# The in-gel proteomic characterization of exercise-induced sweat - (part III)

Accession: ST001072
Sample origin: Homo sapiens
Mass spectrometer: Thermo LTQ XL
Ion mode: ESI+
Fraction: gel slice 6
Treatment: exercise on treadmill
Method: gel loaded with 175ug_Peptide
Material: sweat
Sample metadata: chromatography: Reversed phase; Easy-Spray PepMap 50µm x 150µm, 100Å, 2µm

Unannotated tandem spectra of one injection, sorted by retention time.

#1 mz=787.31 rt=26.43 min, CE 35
strong (>30%): 544.22 742.27 752.30 769.37 770.35
medium (5-30%): 431.12 491.24 525.10 543.37 672.32 735.34 743.33 751.32 768.33

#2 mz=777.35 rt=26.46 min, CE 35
strong (>30%): 401.24 759.61 760.45
medium (5-30%): 421.07 471.24 481.20 499.34 506.17 515.23 516.28 534.14 649.28 742.40 758.69

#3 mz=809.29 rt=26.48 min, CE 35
strong (>30%): 764.34 791.56 792.36
medium (5-30%): 503.22 531.24 547.14 750.20 765.36 774.36 790.67
weak (<5%): 694.50 695.35 775.33

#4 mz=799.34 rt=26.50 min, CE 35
strong (>30%): 779.41 780.46 781.51 782.44
medium (5-30%): 503.21 521.16 762.32
weak (<5%): 357.24 764.23 789.68

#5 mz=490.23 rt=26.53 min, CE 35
strong (>30%): 261.99 359.06 377.09 462.11 472.16
medium (5-30%): 233.96 303.15 342.07 444.45 445.24 454.25 471.30 473.13 481.02

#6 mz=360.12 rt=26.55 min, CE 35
strong (>30%): 318.22 341.59 342.22 343.03
medium (5-30%): 187.04 244.07 245.03 273.06 274.09 288.00 301.03 314.16 317.50 332.04

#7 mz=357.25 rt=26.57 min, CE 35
strong (>30%): 147.14 244.15 339.13
medium (5-30%): 129.11 130.12 210.96 226.11 229.12 269.09 321.23 340.02
weak (<5%): 183.20 243.53 329.00

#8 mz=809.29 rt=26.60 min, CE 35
strong (>30%): 791.30 792.30
medium (5-30%): 503.19 531.21 547.19 750.28 764.33 765.33 774.38 790.25
weak (<5%): 695.28

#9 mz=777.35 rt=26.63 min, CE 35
strong (>30%): 401.24 759.57 760.42
medium (5-30%): 421.17 481.34 499.28 506.13 515.22 516.27 534.13 649.24 742.24 758.59

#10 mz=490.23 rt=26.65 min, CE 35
strong (>30%): 262.20 359.24 377.25 462.10 472.24
medium (5-30%): 234.08 261.52 303.18 341.99 376.52 445.28 471.43 473.18 480.98

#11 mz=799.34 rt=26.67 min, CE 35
strong (>30%): 779.36 780.38 782.35
medium (5-30%): 503.23 521.27 781.32
weak (<5%): 762.45 764.37

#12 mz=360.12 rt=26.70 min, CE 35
strong (>30%): 318.03 341.64 342.38 343.13
medium (5-30%): 187.07 217.16 244.29 245.12 273.11 274.08 288.06 301.15 315.17 332.09

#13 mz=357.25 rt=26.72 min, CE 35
strong (>30%): 147.09 244.13 339.24
medium (5-30%): 129.09 130.08 183.03 211.05 226.11 269.15 338.63 340.08
weak (<5%): 229.19 320.99

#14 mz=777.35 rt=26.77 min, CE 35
strong (>30%): 401.23 759.55 760.42
medium (5-30%): 421.07 481.26 499.16 506.24 515.34 516.33 534.18 649.39 742.37 758.57
weak (<5%): 648.74

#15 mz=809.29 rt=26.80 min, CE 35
strong (>30%): 764.26 791.51 792.34
medium (5-30%): 503.15 531.26 750.27 765.33 773.79 774.48 790.55

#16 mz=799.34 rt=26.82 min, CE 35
strong (>30%): 779.36 780.43 781.46 782.37
medium (5-30%): 503.37 521.22
weak (<5%): 481.25 762.40

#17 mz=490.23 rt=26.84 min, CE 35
strong (>30%): 262.19 359.13 377.01 462.01 471.94
medium (5-30%): 234.18 303.15 342.04 343.16 444.31 445.13 473.05 480.10 481.02

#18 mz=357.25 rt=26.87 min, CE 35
strong (>30%): 147.06 244.14 339.15
medium (5-30%): 129.10 130.15 211.11 226.17 269.04 340.15
weak (<5%): 183.20 229.30

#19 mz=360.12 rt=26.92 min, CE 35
strong (>30%): 317.97 342.16 343.11
medium (5-30%): 217.03 244.23 245.06 273.02 274.06 288.08 301.03 332.21 341.47
weak (<5%): 314.23 350.95

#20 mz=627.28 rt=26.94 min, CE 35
strong (>30%): 399.15 530.28 609.38 610.34
medium (5-30%): 283.11 327.16 417.17 512.19 592.29 608.46
weak (<5%): 484.29 513.14

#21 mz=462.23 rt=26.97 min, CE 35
strong (>30%): 262.03 377.15 444.15
medium (5-30%): 234.21 245.15 330.11 348.07 418.01 419.10 443.40 445.17 452.91 453.86 461.94

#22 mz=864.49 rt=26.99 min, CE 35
strong (>30%): 708.44 804.59 846.67
medium (5-30%): 750.04 802.41 803.95 819.98 820.63 825.74 826.36 828.30 834.56 845.05 845.95

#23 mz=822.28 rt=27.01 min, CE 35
strong (>30%): 786.14 801.40 803.49 804.37
medium (5-30%): 361.21 362.34 761.95 762.58 802.45 805.33
weak (<5%): 784.25

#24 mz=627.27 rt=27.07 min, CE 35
strong (>30%): 399.15 530.29 609.26 610.27
medium (5-30%): 283.22 327.23 400.20 417.12 484.33 512.23 513.08 608.27
weak (<5%): 592.28

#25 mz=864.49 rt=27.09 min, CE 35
strong (>30%): 708.55 846.52
medium (5-30%): 802.56 804.06 804.68 820.51 826.37 828.24 829.24 844.79 845.76 847.61
weak (<5%): 825.75 834.44

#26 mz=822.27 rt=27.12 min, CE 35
strong (>30%): 786.28 801.39 803.46 804.41
medium (5-30%): 361.24 362.28 707.57 762.42 784.36 785.57 802.42 805.51

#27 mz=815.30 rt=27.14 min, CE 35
strong (>30%): 751.37 795.28 796.51 797.33 798.29
medium (5-30%): 473.36 513.30 537.22 683.35 700.81 756.30 777.24 778.22 779.23

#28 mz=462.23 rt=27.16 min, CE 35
strong (>30%): 262.10 377.26 444.13 445.15
medium (5-30%): 234.13 245.05 330.02 376.64 418.02 418.93 426.21 443.38 452.79 461.86

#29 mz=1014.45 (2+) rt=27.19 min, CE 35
strong (>30%): 993.26
medium (5-30%): 961.27 974.00 974.62 982.76 984.36 997.26 1530.64
weak (<5%): 766.23

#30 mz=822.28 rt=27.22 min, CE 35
strong (>30%): 786.30 801.39 802.53 803.54 804.37
medium (5-30%): 361.30 362.26 379.34 762.47 778.50 785.67 805.40
weak (<5%): 707.54 784.28

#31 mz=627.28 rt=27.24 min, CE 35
strong (>30%): 399.13 530.28 609.30 610.27
medium (5-30%): 283.05 327.25 417.18 484.13 512.24 608.51
weak (<5%): 400.10 513.28 618.05

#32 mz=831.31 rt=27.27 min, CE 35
strong (>30%): 717.34 811.38 812.31 813.27 814.29
medium (5-30%): 357.30 510.05 552.21 716.68 755.27 772.26 794.49 795.42 810.38

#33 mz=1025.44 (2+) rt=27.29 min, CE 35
strong (>30%): 985.36 993.82 1004.25
medium (5-30%): 477.25 537.37 972.34 973.19 984.66 986.11 994.87 995.93 1005.10 1008.45
weak (<5%): 1496.70

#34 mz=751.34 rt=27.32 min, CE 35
strong (>30%): 473.31 733.38
medium (5-30%): 455.21 456.38 531.27 672.49 732.59 734.42 741.44
weak (<5%): 714.75

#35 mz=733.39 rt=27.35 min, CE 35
strong (>30%): 244.13 262.09 377.12 716.36
medium (5-30%): 226.15 245.09 342.08 357.26 359.21 360.18 462.12 472.27 490.16 715.29

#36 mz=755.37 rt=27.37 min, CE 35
strong (>30%): 399.15 627.30 738.44
medium (5-30%): 379.28 512.23 610.35 737.59
weak (<5%): 530.33 609.39

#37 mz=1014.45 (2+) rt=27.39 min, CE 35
strong (>30%): 993.25
medium (5-30%): 961.28 973.92 974.61 982.50 983.17 984.31 997.25 1530.63
weak (<5%): 766.13 1531.66

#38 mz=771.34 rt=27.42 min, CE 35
strong (>30%): 528.19 643.29 753.52 754.38
medium (5-30%): 475.24 493.38 500.20 625.32 626.28 642.60 736.31 752.65
weak (<5%): 492.77 737.34

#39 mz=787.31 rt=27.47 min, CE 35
strong (>30%): 544.11 752.39 768.55 769.39 770.29
medium (5-30%): 431.22 491.26 525.18 543.17 673.22 735.27 742.35 743.33 751.39

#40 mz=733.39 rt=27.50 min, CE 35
strong (>30%): 244.17 262.04 377.06 716.40
medium (5-30%): 226.14 245.16 342.11 357.22 359.20 360.19 462.19 472.26 490.16 715.65

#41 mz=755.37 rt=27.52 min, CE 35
strong (>30%): 627.31 738.45
medium (5-30%): 379.23 399.13 512.18 609.45 610.38 737.57
weak (<5%): 530.29

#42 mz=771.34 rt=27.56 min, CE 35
strong (>30%): 500.31 528.17 643.35 753.50 754.38
medium (5-30%): 475.15 493.22 625.29 626.25 642.65 736.40 737.41 752.50

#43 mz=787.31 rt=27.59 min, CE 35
strong (>30%): 544.17 742.31 752.37 768.56 769.41 770.33
medium (5-30%): 431.23 491.18 525.13 543.31 672.39 735.31 743.32 751.56

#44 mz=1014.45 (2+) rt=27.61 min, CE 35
strong (>30%): 992.95
medium (5-30%): 961.10 974.22 982.60 983.98 993.65 996.80 1530.74
weak (<5%): 537.40 766.00 943.37

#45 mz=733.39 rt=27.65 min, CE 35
strong (>30%): 244.14 262.11 377.09 716.41
medium (5-30%): 226.13 245.13 342.15 357.26 359.13 360.19 462.15 472.32 490.18 715.60

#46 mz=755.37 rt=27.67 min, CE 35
strong (>30%): 399.12 627.27 738.47
medium (5-30%): 379.31 512.25 609.61 610.41 737.48
weak (<5%): 530.25

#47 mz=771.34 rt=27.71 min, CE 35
strong (>30%): 528.11 643.37 753.34 754.42
medium (5-30%): 493.20 500.18 626.29 736.40 737.36 752.46
weak (<5%): 475.39 625.28

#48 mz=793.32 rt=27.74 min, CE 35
strong (>30%): 775.83 776.45
medium (5-30%): 471.39 515.23 758.35 774.56
weak (<5%): 759.38

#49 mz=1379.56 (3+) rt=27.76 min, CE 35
strong (>30%): 1240.49 1353.21
medium (5-30%): 1142.48 1186.05 1186.74 1294.41 1772.99
weak (<5%): 1361.41

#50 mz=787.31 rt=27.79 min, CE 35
strong (>30%): 544.16 742.25 752.40 768.48 769.37 770.33
medium (5-30%): 431.18 525.20 543.26 672.23 673.21 735.38 743.26 751.50

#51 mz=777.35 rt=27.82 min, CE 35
strong (>30%): 401.22 757.43 759.44 760.42
medium (5-30%): 421.15 481.36 499.18 506.27 515.16 534.19 649.14 742.39 756.82 758.53

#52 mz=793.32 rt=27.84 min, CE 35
strong (>30%): 776.25
medium (5-30%): 471.26 515.32
weak (<5%): 758.37 774.50

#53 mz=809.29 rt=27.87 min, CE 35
strong (>30%): 791.46 792.29
medium (5-30%): 503.19 531.22 695.26 750.19 764.30 765.45 774.38 790.48
weak (<5%): 547.13 773.52 775.41

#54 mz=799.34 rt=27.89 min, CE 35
strong (>30%): 779.39 781.35 782.37
medium (5-30%): 503.22 521.45 763.29 780.45
weak (<5%): 685.08 762.37 764.39

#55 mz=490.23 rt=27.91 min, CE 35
strong (>30%): 261.98 358.99 377.15 462.18 471.89
medium (5-30%): 234.09 248.16 342.12 343.24 375.96 461.49 469.99 473.12 480.30

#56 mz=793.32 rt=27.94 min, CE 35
strong (>30%): 775.84 776.46
medium (5-30%): 471.19 515.23 758.36 774.63

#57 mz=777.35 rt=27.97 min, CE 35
strong (>30%): 401.29 757.41 759.55 760.43
medium (5-30%): 421.04 481.27 499.30 515.19 516.24 534.24 649.30 741.40 742.39 758.59

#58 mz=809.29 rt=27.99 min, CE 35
strong (>30%): 764.28 791.42 792.32
medium (5-30%): 503.22 531.18 547.11 695.26 750.22 765.42 774.30 775.35 790.39

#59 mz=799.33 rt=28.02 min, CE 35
strong (>30%): 779.34 780.42 781.45 782.39
medium (5-30%): 503.18 521.22 763.28
weak (<5%): 762.36 764.34

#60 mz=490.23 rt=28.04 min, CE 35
strong (>30%): 262.02 359.03 377.10 462.15 472.01
medium (5-30%): 234.11 248.13 342.07 343.12 376.17 445.01 461.31 471.17 473.16

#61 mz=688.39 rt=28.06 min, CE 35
strong (>30%): 401.19 470.27 521.26 539.11 652.19 669.75 670.54
medium (5-30%): 383.28 488.21 573.95 641.90 643.93 666.32 667.95

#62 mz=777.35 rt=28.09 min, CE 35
strong (>30%): 401.23 757.41 759.49 760.43
medium (5-30%): 421.23 481.21 499.23 515.30 534.20 649.33 741.54 742.39 758.70
weak (<5%): 516.23

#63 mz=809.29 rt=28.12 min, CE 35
strong (>30%): 764.32 791.51 792.36
medium (5-30%): 503.18 531.30 547.04 694.39 695.33 750.26 765.28 773.45 774.34 775.35 790.41

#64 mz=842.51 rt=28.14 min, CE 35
strong (>30%): 436.18 798.48 824.11 824.72 825.40
medium (5-30%): 454.18 535.29 553.54 571.43 727.93 783.04 806.16 812.60 822.05

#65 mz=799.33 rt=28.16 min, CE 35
strong (>30%): 779.35 780.44 781.37 782.41
medium (5-30%): 503.36 521.27 762.43
weak (<5%): 763.31

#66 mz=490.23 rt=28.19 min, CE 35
strong (>30%): 262.11 359.16 377.08 462.18 472.12 473.11
medium (5-30%): 342.14 376.15 395.96 402.14 445.22 453.96 461.44 471.41

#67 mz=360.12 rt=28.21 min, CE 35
strong (>30%): 318.05 341.62 342.32 343.14
medium (5-30%): 244.09 245.17 272.29 273.14 274.11 287.93 301.12 317.28 325.09 332.04

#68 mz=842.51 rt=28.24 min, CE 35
strong (>30%): 798.54 824.52
medium (5-30%): 255.12 436.15 472.21 535.39 553.47 727.82 783.29 806.37 812.54 822.39 823.69 825.47

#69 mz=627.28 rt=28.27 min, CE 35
strong (>30%): 399.11 512.36 530.24 609.06 610.25
medium (5-30%): 283.20 327.28 417.16 484.22 513.33 532.95 591.02 606.84 617.71

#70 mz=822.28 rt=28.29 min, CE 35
strong (>30%): 786.14 801.43 803.49 804.36
medium (5-30%): 361.29 707.83 762.53 784.23 802.45 805.33
weak (<5%): 362.29 775.35 776.24

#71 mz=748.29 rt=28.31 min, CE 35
strong (>30%): 391.23 473.20 501.94 729.59 730.35 731.28
medium (5-30%): 358.17 402.88 505.15 633.94 654.53 704.42 711.72 712.36

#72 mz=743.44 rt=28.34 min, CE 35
strong (>30%): 724.65 725.44 726.39
medium (5-30%): 628.65 671.17 698.84 699.51 707.03 708.39 713.62 720.81 722.95 733.95 734.78

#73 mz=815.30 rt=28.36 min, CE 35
strong (>30%): 795.39 796.39 797.29 798.39
medium (5-30%): 513.32 683.48 700.58 701.41 751.36 771.37 778.36 779.29 780.35 794.71

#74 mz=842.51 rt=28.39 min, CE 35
strong (>30%): 824.39
medium (5-30%): 436.30 535.40 728.10 780.60 783.21 798.58 802.44 805.88 806.54 812.42 822.30 823.36 825.49

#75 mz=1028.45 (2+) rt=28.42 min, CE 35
strong (>30%): 993.38
medium (5-30%): 961.30 984.56 992.75 1005.97 1006.66 1530.67

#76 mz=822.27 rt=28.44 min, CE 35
strong (>30%): 786.24 801.40 803.54 804.48
medium (5-30%): 379.33 707.85 761.42 762.63 784.49 785.59 791.32 799.55 802.35 805.42

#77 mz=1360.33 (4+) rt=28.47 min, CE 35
strong (>30%): 903.95 1280.73 1306.85 1315.53 1323.32 1323.96 1331.57 1334.15 1340.64 1341.39 1342.13 1468.60 1691.45 1850.50

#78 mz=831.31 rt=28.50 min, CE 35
strong (>30%): 717.21 811.31 812.84 813.55 814.38
medium (5-30%): 357.29 552.20 625.18 716.33 755.31 772.30 794.59 795.33 810.42

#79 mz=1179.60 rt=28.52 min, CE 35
strong (>30%): 887.51 1134.96 1161.35
medium (5-30%): 422.16 758.43 823.39 951.33 1064.66 1135.73 1142.91 1144.16 1155.52 1160.42 1162.36

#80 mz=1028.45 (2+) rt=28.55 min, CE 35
strong (>30%): 992.91 993.60 1006.18
medium (5-30%): 960.89 961.55 984.23 996.44 997.34 1007.25 1010.32 1530.76
weak (<5%): 975.19 1011.39 1531.84

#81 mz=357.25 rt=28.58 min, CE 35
strong (>30%): 339.11
medium (5-30%): 130.04 147.10 211.12 226.08 244.13 268.07 269.08 312.93 328.88 338.31 340.08
weak (<5%): 267.05 336.96

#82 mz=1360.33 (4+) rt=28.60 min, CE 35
strong (>30%): 904.02 1027.35 1097.45 1296.99 1306.66 1321.44 1334.33 1338.57 1340.63 1341.91 1342.55 1413.08 1547.76 1807.31

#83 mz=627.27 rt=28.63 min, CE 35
strong (>30%): 399.19 512.22 530.30 608.75 609.58 610.46
medium (5-30%): 513.10 532.75 567.63 583.03 590.92 592.18 605.46 606.94

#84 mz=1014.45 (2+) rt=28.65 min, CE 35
strong (>30%): 974.24 993.01 993.67
medium (5-30%): 537.37 900.18 961.24 978.10 982.68 983.90 984.86 996.26 997.21 1530.89 1531.78

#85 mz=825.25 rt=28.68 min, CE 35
strong (>30%): 806.67 807.52 808.39
medium (5-30%): 547.11 696.40 710.91 766.37 780.34 786.26 787.24 788.21 789.19 790.13 805.91

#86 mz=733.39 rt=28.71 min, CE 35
strong (>30%): 244.17 262.01 377.12 490.13 716.40
medium (5-30%): 226.11 245.08 342.10 357.23 359.12 360.06 462.06 472.29 715.48

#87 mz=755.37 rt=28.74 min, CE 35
strong (>30%): 627.31 738.46
medium (5-30%): 379.27 399.16 512.18 610.35 737.58
weak (<5%): 530.21 609.36

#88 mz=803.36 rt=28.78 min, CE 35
strong (>30%): 391.14 555.30 573.23 688.68 784.74 785.57
medium (5-30%): 367.31 395.08 464.37 545.32 689.49 759.34 767.12 783.32

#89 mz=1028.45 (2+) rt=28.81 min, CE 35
strong (>30%): 992.96 993.58 1007.22
medium (5-30%): 961.27 975.02 975.75 984.65 996.40 997.07 997.99 1006.15 1010.31 1011.19 1530.61

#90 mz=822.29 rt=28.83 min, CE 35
strong (>30%): 786.26 801.34 803.73
medium (5-30%): 707.76 762.40 775.77 784.44 785.60 787.23 802.51 804.60
weak (<5%): 361.34 742.35 789.98

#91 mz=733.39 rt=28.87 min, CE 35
strong (>30%): 244.14 262.06 377.06 715.87 716.52
medium (5-30%): 226.09 245.15 342.15 357.25 359.15 462.12 472.21 490.14 714.66
